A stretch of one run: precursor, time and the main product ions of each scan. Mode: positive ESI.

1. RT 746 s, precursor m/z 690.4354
  218.080[67]
  232.107[179]
  250.073[49]
  313.224[49]
  336.173[408]
  337.284[87]
  350.161[999]
  351.147[215]
  354.182[59]
  359.195[196]
  360.195[42]
  368.121[115]
  410.245[50]
  463.283[274]
  464.293[74]
  477.259[183]
  523.263[59]
  524.252[438]
  524.806[200]
  525.247[322]
  525.798[147]
  526.292[74]
  549.724[53]
  551.197[41]
  563.292[992]
  564.276[207]
  577.236[580]
  578.236[116]

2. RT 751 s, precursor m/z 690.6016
  218.075[88]
  232.115[192]
  250.132[48]
  336.189[491]
  337.193[98]
  350.160[999]
  351.148[169]
  352.220[31]
  354.153[49]
  368.151[105]
  463.243[280]
  464.184[59]
  477.245[125]
  563.253[881]
  564.287[217]
  565.280[45]
  577.280[597]
  578.244[150]
  579.222[37]

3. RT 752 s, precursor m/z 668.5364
  196.117[180]
  197.127[42]
  210.135[999]
  211.100[133]
  214.118[156]
  228.155[250]
  229.129[51]
  314.120[42]
  337.191[81]
  339.106[31]
  441.255[127]
  455.289[118]
  541.247[270]
  555.219[90]
  625.207[34]
  626.396[46]
  640.296[106]
  650.362[39]

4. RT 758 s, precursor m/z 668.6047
  196.110[230]
  200.120[101]
  210.132[999]
  211.182[148]
  214.192[158]
  228.164[402]
  336.178[64]
  337.106[125]
  378.114[60]
  379.104[87]
  428.962[54]
  441.258[207]
  455.255[122]
  457.323[62]
  458.247[97]
  459.188[58]
  541.282[413]
  542.247[71]
  555.316[136]
  575.229[50]
  640.347[159]
  641.281[66]
  648.244[92]
  649.238[87]
  650.542[48]
  651.235[126]
  663.429[182]
  664.359[74]

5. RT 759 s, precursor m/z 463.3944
  199.103[66]
  274.960[74]
  275.182[81]
  306.065[83]
  313.250[87]
  321.123[60]
  349.219[137]
  355.165[999]
  356.218[329]
  363.222[109]
  377.032[68]
  401.176[58]
  403.336[52]
  411.710[88]
  417.176[109]
  418.135[80]
  419.134[101]
  421.994[60]
  423.105[86]
  427.371[66]
  428.271[69]
  431.232[85]
  443.280[253]
  444.034[184]
  444.279[144]
  445.194[396]
  446.164[128]
  447.283[796]

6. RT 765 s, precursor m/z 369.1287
  147.134[52]
  267.090[51]
  285.165[34]
  295.205[46]
  299.147[35]
  309.227[42]
  313.198[77]
  323.244[328]
  324.296[65]
  325.251[65]
  341.278[30]
  351.211[999]
  352.222[215]

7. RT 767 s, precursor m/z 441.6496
  175.140[124]
  251.023[150]
  259.208[108]
  267.165[162]
  277.111[104]
  285.096[175]
  299.157[221]
  315.123[232]
  315.277[135]
  340.271[132]
  341.195[170]
  366.223[103]
  367.293[153]
  381.295[102]
  391.234[361]
  392.239[184]
  395.243[115]
  405.288[152]
  406.362[139]
  407.216[233]
  408.233[321]
  409.310[386]
  422.285[697]
  423.288[999]
  424.226[928]
  425.247[603]
  426.121[104]
  438.130[135]

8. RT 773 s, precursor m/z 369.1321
  175.076[41]
  213.119[43]
  215.137[55]
  227.086[50]
  229.250[40]
  231.083[31]
  241.081[48]
  243.078[31]
  253.171[63]
  255.090[53]
  259.067[52]
  273.154[57]
  281.192[32]
  285.107[55]
  295.215[60]
  309.171[70]
  313.152[140]
  323.252[446]
  324.236[86]
  325.227[89]
  327.251[37]
  333.230[54]
  341.273[44]
  351.213[999]
  352.199[224]

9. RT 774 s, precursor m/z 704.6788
  210.149[31]
  232.098[139]
  250.142[57]
  350.186[932]
  351.191[202]
  352.199[45]
  364.152[90]
  368.215[80]
  477.259[270]
  478.292[74]
  577.283[999]
  578.262[222]
  579.315[32]
  591.273[78]
  685.275[30]

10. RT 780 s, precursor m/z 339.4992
  135.169[55]
  155.151[30]
  163.159[45]
  181.122[36]
  185.168[50]
  199.118[42]
  209.211[32]
  213.123[44]
  227.221[51]
  237.196[62]
  241.182[70]
  255.241[130]
  269.213[46]
  283.117[42]
  297.258[31]
  303.306[359]
  304.261[51]
  321.294[999]
  322.296[214]

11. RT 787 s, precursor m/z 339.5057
  135.116[73]
  139.178[47]
  167.096[59]
  169.011[73]
  171.200[61]
  177.129[88]
  185.076[78]
  199.045[68]
  200.067[174]
  203.147[56]
  209.142[58]
  211.087[50]
  213.173[127]
  219.123[111]
  223.182[52]
  227.146[96]
  237.118[74]
  239.046[58]
  251.159[67]
  255.134[163]
  269.227[131]
  283.163[119]
  295.054[48]
  296.286[48]
  296.990[72]
  303.246[345]
  304.210[77]
  321.275[999]

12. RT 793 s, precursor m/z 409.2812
  134.092[47]
  162.083[214]
  185.144[49]
  189.143[80]
  190.057[273]
  201.097[46]
  217.074[41]
  225.116[112]
  227.178[70]
  237.107[46]
  239.132[45]
  255.106[221]
  265.157[72]
  267.170[107]
  268.173[153]
  269.108[82]
  281.092[63]
  282.113[46]
  283.171[999]
  284.154[66]
  287.111[66]
  288.879[47]
  321.186[58]
  365.251[234]
  366.252[100]
  379.295[67]
  391.328[243]
  392.264[63]

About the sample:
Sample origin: Fungi
MS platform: amaZon X
Preparation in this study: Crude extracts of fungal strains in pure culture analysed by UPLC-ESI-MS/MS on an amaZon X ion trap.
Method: UPLC-ESI-MS/MS, amaZon X
Setting: root endosphere isolate
Material: crude extract of pure fungal culture
Project: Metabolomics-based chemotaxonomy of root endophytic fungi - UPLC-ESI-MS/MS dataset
